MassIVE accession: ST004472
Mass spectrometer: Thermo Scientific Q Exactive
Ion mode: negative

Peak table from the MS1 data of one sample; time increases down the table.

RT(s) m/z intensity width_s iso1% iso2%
65 198.954 3.3e5 12 - -
65 276.977 1.1e5 21 - -
65 197.958 9.1e4 11 - -
65 241.001 1.1e5 13 - -
67 196.842 8.2e4 49 - -
69 329.152 1.1e5 10 - -
69 300.968 1.4e5 52 - -
69 118.918 1.3e5 41 - -
69 276.931 1.0e5 23 - -
70 112.955 2.2e5 54 - -
70 222.990 9.0e4 25 - -
70 179.038 2.0e5 2 - -
71 146.966 6.3e5 2 - -
71 124.984 4.8e5 2 - -
71 183.037 2.1e5 2 - -
71 356.171 1.9e5 52 17 -
71 339.927 1.1e5 2 - -
71 303.996 9.2e4 3 - -
72 116.071 3.6e5 23 7 -
72 122.033 3.4e5 36 6 -
72 143.071 1.9e5 29 - -
72 169.087 1.8e5 25 9 -
72 151.040 1.7e5 23 - -
72 239.059 1.5e5 19 - -
72 150.001 1.3e5 21 - -
72 165.040 9.6e4 18 - -
72 233.154 8.6e4 21 - -
72 130.087 7.4e5 24 8 -
72 143.107 4.4e5 14 10 -
72 115.076 2.8e5 14 - -
72 129.092 2.0e5 15 - -
72 157.087 1.7e5 25 10 -
72 171.139 3.2e5 14 13 -
72 171.102 1.7e5 29 10 -
72 125.097 8.6e4 25 - -
73 185.154 8.7e4 16 - -
73 128.035 8.6e4 22 - -
75 127.040 8.0e4 31 - -
75 137.035 8.4e4 28 - -
84 115.040 6.8e5 38 6 -
